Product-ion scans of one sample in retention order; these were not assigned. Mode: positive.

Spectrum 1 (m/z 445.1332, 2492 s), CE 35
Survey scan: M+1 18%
436.0244,4 427.2809,49 426.4464,15 409.1405,5 380.7445,4 313.0908,4 303.2755,7 282.9869,19 265.1543,23 247.1803,100 180.9836,4

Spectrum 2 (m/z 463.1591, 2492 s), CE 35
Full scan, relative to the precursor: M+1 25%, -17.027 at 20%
453.9019,5 445.2326,25 444.2923,9 427.2549,4 401.3406,32 377.3208,13 301.1724,100 283.1827,11 155.0573,81 147.1249,61

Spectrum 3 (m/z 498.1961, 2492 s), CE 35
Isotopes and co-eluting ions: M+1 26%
484.2134,7 482.1944,6 481.3570,100 480.2914,84 464.3431,5 463.6984,17 455.5042,6 434.7435,5 427.5265,8 419.3949,6 397.4055,49 378.8511,6 367.2426,10 335.9079,5 320.0855,59 319.1310,32 302.0726,99 301.0037,68 156.1897,7 154.9940,29 148.0788,22 147.1542,20

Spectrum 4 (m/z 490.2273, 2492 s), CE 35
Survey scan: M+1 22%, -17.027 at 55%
481.5032,15 480.6574,13 473.1241,55 472.3497,100 471.2486,67 461.2170,16 454.4659,16 444.1118,21 389.0762,17 358.0853,33 357.1331,22 343.1969,63 339.1838,22 335.2308,27 333.1536,71 315.2313,22 252.0839,14 249.1620,16 240.9529,18 234.1250,17 206.9487,15 189.1494,46

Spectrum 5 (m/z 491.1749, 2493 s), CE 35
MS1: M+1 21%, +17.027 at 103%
483.9511,20 483.0526,18 474.2606,55 473.3172,11 456.2349,19 455.4113,11 448.3664,17 446.0154,10 428.0351,37 421.4348,14 419.1010,13 416.6701,14 410.6878,20 408.4594,13 392.8327,14 363.3886,41 359.3874,19 345.2603,28 335.2109,12 327.2627,19 316.3269,59 315.0895,100

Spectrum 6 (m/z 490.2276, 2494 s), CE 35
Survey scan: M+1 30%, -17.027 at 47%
475.4013,31 473.0860,80 472.3214,90 468.0297,21 462.7540,26 454.3157,48 453.2161,18 415.2563,16 408.2608,18 406.3588,15 391.8099,22 361.1737,29 358.2475,22 357.2965,52 338.2302,22 335.2434,57 333.2057,59 328.1604,28 327.1984,18 265.0329,25 245.2136,17 189.1742,100

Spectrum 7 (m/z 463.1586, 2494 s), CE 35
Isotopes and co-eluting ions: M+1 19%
445.2547,16 444.4345,12 427.3569,6 401.2157,20 377.2704,10 301.0403,100 283.2054,11 155.0363,77 147.0776,65

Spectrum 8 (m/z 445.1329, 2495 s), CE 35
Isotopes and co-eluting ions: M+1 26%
436.3303,4 427.2467,46 426.2638,15 303.2745,7 283.1772,15 265.1659,20 247.1561,100 197.1095,4 181.0648,4 151.0541,4

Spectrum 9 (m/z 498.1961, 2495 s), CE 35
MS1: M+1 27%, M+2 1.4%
481.4648,88 480.4540,100 464.1847,27 463.2868,36 462.0481,7 455.4076,6 439.0775,4 412.1452,13 397.3276,21 367.1388,7 320.1573,47 319.1538,29 302.1343,96 301.0148,53 281.2929,5 156.0990,5 155.0808,25 148.1623,10 147.0583,18

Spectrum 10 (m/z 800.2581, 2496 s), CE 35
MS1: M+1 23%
781.4059,9 765.1524,100 764.2780,10 735.2059,22 717.2001,4 686.3543,4 628.3898,5 623.8183,4 559.2236,28 555.7896,4 541.1841,6 523.1695,8 341.0459,14 335.2119,5 325.1628,11 323.2547,12 311.1017,30 287.2886,5 251.0612,7

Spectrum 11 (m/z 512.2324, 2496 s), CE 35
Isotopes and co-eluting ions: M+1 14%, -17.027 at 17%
503.0209,12 495.1888,26 494.5309,86 493.5667,24 476.7215,8 475.4499,6 468.5681,11 466.2166,9 448.1031,7 437.2604,5 383.3057,8 365.0302,5 361.8055,14 350.1906,6 331.3313,5 319.3348,11 315.0427,30 301.2775,12 211.0516,10 200.8206,100 183.0691,40 164.9659,6

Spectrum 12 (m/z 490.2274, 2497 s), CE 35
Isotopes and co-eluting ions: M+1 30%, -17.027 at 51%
473.6643,10 473.0489,17 472.3621,100 471.3975,42 463.8845,10 462.3861,12 455.4252,14 437.2216,8 436.2552,8 428.3036,24 427.1182,16 426.2373,18 425.1743,14 424.4368,14 418.8273,8 361.3283,13 357.3425,24 343.2524,26 333.0986,40 328.2343,13 327.2756,11 315.0188,11

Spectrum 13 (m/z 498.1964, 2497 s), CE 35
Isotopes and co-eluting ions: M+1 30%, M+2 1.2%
481.2809,76 480.3306,57 469.0937,5 463.7612,12 463.0100,19 455.2220,5 437.3255,5 418.2287,5 413.2556,6 412.3047,11 397.3327,12 335.9138,5 320.1313,46 319.0585,18 302.0829,100 300.9722,42 284.2814,6 180.0542,4 156.0421,11 154.9784,27 148.0779,11 146.9858,15

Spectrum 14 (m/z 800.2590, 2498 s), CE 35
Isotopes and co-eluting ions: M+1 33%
781.5569,5 764.9886,100 755.8090,6 736.2632,4 735.2031,15 733.6354,6 589.0477,7 559.2955,36 540.9941,13 523.2496,8 340.9200,23 325.3246,8 323.1812,29 311.0727,37 291.2215,8

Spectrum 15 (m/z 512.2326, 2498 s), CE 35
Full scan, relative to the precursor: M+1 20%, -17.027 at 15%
494.4974,72 493.5307,20 476.2956,6 468.3901,8 451.7765,5 446.4573,8 437.4855,6 394.2414,5 383.2736,16 366.1059,6 365.2117,9 363.0076,13 362.3910,18 332.3610,5 319.1937,6 315.3134,20 295.2706,5 262.9216,5 211.0245,7 201.0130,100 182.9536,29 155.0751,9

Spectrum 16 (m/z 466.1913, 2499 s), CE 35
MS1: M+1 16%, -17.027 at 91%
449.0759,18 448.4640,55 447.8173,11 431.0334,100 430.4101,31 413.1724,85 412.4292,10 395.0381,18 291.1783,8 273.2276,4 237.0763,10 231.0226,5 182.9674,5

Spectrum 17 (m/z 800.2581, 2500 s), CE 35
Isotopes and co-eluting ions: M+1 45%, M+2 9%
781.1961,6 767.2984,5 765.0530,100 764.2767,13 735.2036,19 717.1618,6 699.1586,4 624.7324,5 589.1620,6 559.3099,57 553.2226,4 541.2197,13 523.1573,9 353.2831,6 341.0529,11 325.1831,12 323.1508,28 311.1754,21 278.9910,5

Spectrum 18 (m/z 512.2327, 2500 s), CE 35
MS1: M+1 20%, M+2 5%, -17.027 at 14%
502.7596,11 495.1191,33 494.4257,77 493.7067,33 476.2753,7 468.4566,12 466.2153,14 433.2736,10 385.9221,6 383.2609,45 366.1337,15 365.1519,10 362.7126,23 361.9064,15 349.9396,15 332.2099,7 319.2028,7 315.0616,23 217.1219,9 200.9768,100 187.0735,8 183.1657,23

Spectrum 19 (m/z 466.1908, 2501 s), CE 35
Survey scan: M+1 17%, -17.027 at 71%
448.9856,23 448.2508,40 431.1097,100 430.4019,21 413.0835,81 412.4654,10 395.2133,17 291.1184,9 237.1551,10 182.9817,6

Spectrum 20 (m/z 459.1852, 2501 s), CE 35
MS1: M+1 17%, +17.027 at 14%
449.8233,5 441.2038,14 440.2197,10 414.3177,8 413.2599,44 411.8307,5 296.9398,5 251.0268,100 219.0783,10 210.9912,11 177.0835,10

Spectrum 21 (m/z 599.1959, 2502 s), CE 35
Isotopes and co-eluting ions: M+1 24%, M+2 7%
581.1880,75 580.4930,12 563.2879,100 545.2414,13 527.1735,9 515.2543,5 485.2612,6 479.2067,12 461.1680,17

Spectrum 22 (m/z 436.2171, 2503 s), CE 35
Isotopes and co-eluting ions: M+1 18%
418.3122,6 414.2820,5 401.1056,100 399.1637,5 391.2101,10 383.1644,50 371.7107,11 365.1907,6 273.1541,6 264.9944,5 249.0860,9 211.2334,8 137.0778,9 135.0204,9

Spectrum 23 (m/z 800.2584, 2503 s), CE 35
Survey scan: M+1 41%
782.4070,17 766.0336,77 765.1666,100 764.5628,42 736.1821,9 735.2792,20 734.2836,6 588.9611,5 560.2305,32 559.3483,34 542.2854,9 541.3243,22 529.0383,5 523.0803,10 442.1549,8 341.0204,9 326.1948,5 325.3252,6 324.2472,18 323.2534,32 312.1823,18 311.2033,59

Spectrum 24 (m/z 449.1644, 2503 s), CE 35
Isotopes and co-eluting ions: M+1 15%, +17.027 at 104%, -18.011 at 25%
443.0216,5 440.1167,9 439.4068,12 432.1073,7 431.1586,100 430.4057,66 413.1537,46 412.0349,9 404.4367,5 395.2826,8 384.9070,6 384.0154,5 373.2878,9 372.3077,5 368.0550,7 343.2263,7 335.1667,4 318.3250,6 287.2023,5 193.0731,5

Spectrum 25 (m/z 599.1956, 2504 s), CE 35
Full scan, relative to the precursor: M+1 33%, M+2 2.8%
581.1091,94 563.2455,100 545.2503,11 527.2687,13 515.1256,5 485.3464,4 479.2059,8 461.1889,22

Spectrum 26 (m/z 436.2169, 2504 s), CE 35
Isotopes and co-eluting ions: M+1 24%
418.2329,9 401.0565,100 391.1642,10 383.1593,57 371.7272,12 365.1737,8 273.0112,11 265.0694,10 248.8446,9 211.0620,8 137.1113,11 135.1222,8

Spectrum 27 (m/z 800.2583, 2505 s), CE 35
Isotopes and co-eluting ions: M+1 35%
766.0146,69 764.9889,100 736.0966,15 735.0208,17 699.9080,5 590.1772,8 560.1785,18 559.1359,32 541.0863,11 442.2676,5 353.2200,5 342.1899,8 341.4166,6 340.7941,6 335.2435,6 325.1879,12 324.2189,9 323.1785,28 312.2193,15 311.2508,30 279.1354,4

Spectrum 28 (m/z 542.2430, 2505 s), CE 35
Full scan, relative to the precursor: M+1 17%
532.5738,18 525.1589,40 524.2787,79 523.2618,12 511.1199,9 507.1431,11 506.1199,18 498.5561,11 497.6832,15 496.2556,19 467.5375,10 461.3063,14 380.2482,27 378.3716,9 363.0742,100 362.4175,38 345.3544,28 343.1442,12 309.1108,37 231.2189,9 226.9039,13 183.0156,9

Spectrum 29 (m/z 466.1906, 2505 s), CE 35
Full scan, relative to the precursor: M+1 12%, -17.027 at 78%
448.7886,48 431.1247,100 430.3871,20 413.0809,78 412.4716,10 395.0746,18 291.0545,8 237.1755,13 231.1762,4 183.0069,6

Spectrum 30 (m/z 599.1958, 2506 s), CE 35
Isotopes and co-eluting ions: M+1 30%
581.0916,87 563.1961,100 545.2352,10 527.1781,11 515.1035,5 485.1807,5 479.1151,9 461.2191,19

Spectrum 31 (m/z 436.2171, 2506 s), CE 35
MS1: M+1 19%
418.3840,8 401.1209,100 400.3796,18 391.2636,5 383.1947,69 371.9120,5 365.1489,11 273.0434,12 264.9658,15 248.9983,11 137.0308,22 135.1073,17

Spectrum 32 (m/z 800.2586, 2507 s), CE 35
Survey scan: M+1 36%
783.4149,5 782.4817,4 766.1429,35 764.9856,100 736.1256,9 735.0980,11 717.1455,6 560.2848,22 559.1739,23 542.4520,6 541.1021,14 523.2540,12 340.9650,10 326.3808,6 325.3767,8 323.0981,14 312.1961,8 311.0845,25 279.1550,5

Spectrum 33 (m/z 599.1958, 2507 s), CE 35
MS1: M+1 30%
582.2841,15 581.1318,100 564.2997,12 563.2095,94 545.1558,7 527.1686,8 485.1629,4 479.1559,7 461.1837,16

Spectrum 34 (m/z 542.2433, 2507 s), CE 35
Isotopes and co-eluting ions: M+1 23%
525.2468,9 524.3449,73 523.4707,36 506.1805,10 498.4695,14 496.5942,7 483.5634,8 476.8294,9 476.0290,11 420.2849,7 413.2544,14 402.1783,8 380.4124,7 362.9487,100 362.2877,17 345.2640,74 344.3619,36 342.9875,24 336.3153,7 335.1282,22 309.2377,31 202.0577,7

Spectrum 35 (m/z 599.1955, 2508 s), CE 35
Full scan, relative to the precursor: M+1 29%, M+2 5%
582.1602,14 581.1512,100 564.2783,12 563.1896,94 545.1917,9 527.1729,9 479.0056,9 461.2391,19

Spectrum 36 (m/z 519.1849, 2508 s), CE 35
502.3978,7 501.2954,59 500.3146,16 483.3089,7 475.0190,6 459.2990,6 458.3740,7 418.0111,5 387.1992,14 357.2845,100 343.2253,11 339.2488,31 327.3033,7 318.1713,8 317.3393,6 311.3705,12 271.1583,21 223.0404,6 187.0516,7 170.1312,19 161.1520,7 151.0172,6

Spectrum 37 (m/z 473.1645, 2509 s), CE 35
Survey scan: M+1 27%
455.2881,29 454.2735,24 437.4487,9 436.7498,8 429.1895,78 428.3206,43 426.9857,65 413.1832,20 411.1377,8 408.2975,10 387.2066,37 369.2688,10 353.0927,8 344.1481,7 321.0378,48 320.1705,10 311.2760,11 265.1730,100 260.9368,26 243.0221,7 225.0824,17 207.1284,11

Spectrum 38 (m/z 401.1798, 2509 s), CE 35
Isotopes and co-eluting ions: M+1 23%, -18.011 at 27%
383.2444,100 365.2754,4

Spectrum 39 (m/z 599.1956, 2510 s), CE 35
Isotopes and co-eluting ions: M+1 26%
582.2866,10 581.1620,92 564.2404,6 563.2357,100 545.2587,8 527.1823,9 479.0464,9 461.1605,18

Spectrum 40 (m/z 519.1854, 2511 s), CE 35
510.3786,6 501.4673,23 500.8051,24 483.3212,9 482.4535,6 438.1497,7 399.3909,6 387.3262,9 357.2238,100 356.4190,33 343.3004,14 339.2509,24 327.1911,7 324.1508,10 323.0374,8 271.0127,19 215.1432,7 195.0331,7 187.1198,14 169.9902,7 161.0264,7 150.9330,6

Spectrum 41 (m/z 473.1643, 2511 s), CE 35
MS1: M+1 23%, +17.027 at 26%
456.2456,6 455.2880,22 454.4471,10 437.0244,5 429.1730,73 428.1651,12 427.1324,48 426.4880,19 412.9908,9 408.2807,5 387.2512,27 369.1095,10 320.9586,43 311.2664,10 265.1072,100 260.9104,20 242.8821,6 230.8769,7 225.0926,7 219.0470,6 207.1273,6 174.9477,4

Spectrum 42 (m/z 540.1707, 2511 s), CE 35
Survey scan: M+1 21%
521.5959,5 377.7609,10 360.8114,70 343.1260,100

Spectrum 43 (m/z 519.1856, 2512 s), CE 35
510.5341,7 502.2399,11 501.0259,57 483.3258,10 473.2592,8 453.7131,12 445.9562,8 380.2726,14 357.2123,100 339.1433,45 327.3149,15 325.1312,8 324.0682,22 316.9763,10 310.7127,9 307.0150,8 271.2478,16 215.0744,11 195.0718,11 187.1430,19 161.0660,8 151.1777,8

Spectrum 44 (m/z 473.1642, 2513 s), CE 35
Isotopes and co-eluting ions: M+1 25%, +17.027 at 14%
456.2797,7 455.2310,21 454.2053,6 429.2815,72 428.4149,11 427.0703,72 426.1087,8 413.0401,13 408.1609,6 387.0893,23 369.2133,9 321.0801,42 320.2098,7 311.2075,9 309.2803,9 265.1150,100 260.9767,17 243.0854,7 224.9378,6 219.1013,8 207.1399,7 174.9629,6

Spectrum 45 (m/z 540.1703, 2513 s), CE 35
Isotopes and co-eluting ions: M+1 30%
377.8558,8 361.0397,53 360.3729,16 343.1946,100

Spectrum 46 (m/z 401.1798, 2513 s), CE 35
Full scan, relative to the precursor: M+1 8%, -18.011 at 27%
383.2494,100 365.3146,7

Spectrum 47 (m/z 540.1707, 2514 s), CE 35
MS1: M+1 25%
522.2493,5 377.9599,8 361.0272,65 360.1119,10 343.2025,100

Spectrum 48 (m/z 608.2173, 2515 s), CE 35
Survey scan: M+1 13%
590.3634,18 589.4864,13 561.1631,13 445.0258,11 428.9355,43 428.2672,15 419.2948,7 410.9640,37 398.6727,9 392.9918,100 375.1520,32 357.1705,6 317.1915,11 307.0901,8 289.1412,69 271.1181,20 248.8622,10 247.1765,79 231.0933,14 205.0685,58 189.0101,7 181.0856,20

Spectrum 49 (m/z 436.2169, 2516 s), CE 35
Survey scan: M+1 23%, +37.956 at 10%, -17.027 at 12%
428.4599,10 419.2540,60 418.1947,42 402.1267,94 401.0656,100 400.4476,11 399.0069,11 392.2669,18 391.0453,66 384.4668,37 383.8248,24 383.0559,79 371.9780,16 364.6787,15 305.2057,12 266.0302,10 264.9219,41 249.2977,12 211.2143,22 138.1103,22 137.0344,55 135.1343,30

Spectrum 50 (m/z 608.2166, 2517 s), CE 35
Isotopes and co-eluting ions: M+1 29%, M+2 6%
590.2824,18 589.1165,8 561.2758,9 531.2301,6 445.2809,15 428.7437,56 419.2239,6 410.9820,30 398.8820,11 393.0696,100 375.1663,34 317.1091,16 307.1843,7 289.1674,57 271.3090,19 248.8339,9 247.1479,63 231.1188,11 205.0468,68 193.1254,8 189.1103,7 181.1631,11

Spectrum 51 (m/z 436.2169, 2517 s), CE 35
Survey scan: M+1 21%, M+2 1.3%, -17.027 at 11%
428.3588,9 427.4760,12 419.2888,45 418.2354,19 402.0976,100 401.1552,76 392.2149,9 391.1024,54 384.2279,84 383.1752,75 372.9998,14 371.8407,17 366.0899,16 363.8997,17 346.4009,10 265.0385,27 249.9311,10 248.9007,17 210.9552,9 138.1621,20 137.1397,51 136.1527,15

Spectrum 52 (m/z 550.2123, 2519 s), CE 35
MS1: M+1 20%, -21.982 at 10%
532.3641,15 531.4925,9 388.2095,12 339.1545,6 321.1313,8 195.1548,100

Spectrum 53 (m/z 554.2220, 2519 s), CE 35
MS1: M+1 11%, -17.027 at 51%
545.2831,26 536.2757,100 533.2360,20 519.4391,16 518.3316,15 517.4384,15 512.1630,30 510.9203,16 500.4084,20 495.4360,15 480.7973,15 479.8470,20 472.9963,15 463.7284,20 421.9684,25 392.0388,17 391.1584,20 375.2761,16 373.9721,30 344.3118,75 343.2072,25 222.0921,17

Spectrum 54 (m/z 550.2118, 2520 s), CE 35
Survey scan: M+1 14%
532.3638,14 531.3373,5 388.2454,11 338.7269,7 321.0438,11 195.0243,100 163.2020,4

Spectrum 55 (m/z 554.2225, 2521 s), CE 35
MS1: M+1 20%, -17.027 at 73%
545.2432,20 539.2775,10 536.3732,100 535.1649,36 523.7650,19 521.0853,10 519.1181,13 518.1772,11 508.4476,14 506.5266,10 505.2656,8 486.3640,12 472.9006,8 463.8562,12 429.5048,9 425.2545,11 392.3436,9 376.3337,20 375.3870,10 351.2483,11 344.1638,47 307.2653,11

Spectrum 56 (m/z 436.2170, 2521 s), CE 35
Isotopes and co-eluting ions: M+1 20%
427.4751,24 419.2501,40 418.3054,25 402.1117,90 401.2842,71 398.7671,14 393.2200,13 392.0851,13 391.0871,100 384.1845,36 383.1462,38 371.7527,11 366.3127,10 363.1122,18 308.2774,10 275.2021,11 265.0369,24 249.0205,20 189.2106,10 138.0779,11 136.1392,9 135.0627,29

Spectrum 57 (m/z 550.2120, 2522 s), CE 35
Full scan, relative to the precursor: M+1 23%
532.4263,11 531.3534,9 514.5532,5 388.0901,9 339.0400,9 320.9036,7 195.0880,100

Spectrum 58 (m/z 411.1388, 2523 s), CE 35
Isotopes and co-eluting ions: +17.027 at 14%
393.1815,100 375.2648,4 349.2266,6

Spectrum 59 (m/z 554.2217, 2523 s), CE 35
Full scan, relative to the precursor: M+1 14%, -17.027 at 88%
544.8183,26 542.1730,11 536.4101,54 535.7298,27 524.1675,11 519.1928,12 518.2697,23 510.3598,10 509.5207,11 489.9930,10 489.0305,13 473.4007,19 472.2436,27 461.1852,12 425.1519,11 416.2969,10 402.1917,10 392.0060,10 377.7933,16 344.2984,100 247.1272,15 229.1196,14

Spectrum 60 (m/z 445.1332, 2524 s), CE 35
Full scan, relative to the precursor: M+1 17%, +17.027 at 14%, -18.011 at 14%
435.8216,5 427.2823,47 426.4102,10 409.1053,13 391.0857,9 305.1185,15 287.0922,8 263.1879,24 239.1051,17 221.0098,14 197.1205,100 193.0397,4

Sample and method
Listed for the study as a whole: Petroselinum crispum, blank sample
Mass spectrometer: LTQ-FT (Thermo Fisher Scientific)
Sample: tissue: root; cultivar: Paramount; treatment: cultivation shelf grown
Title: LC-MS analysis of parsley
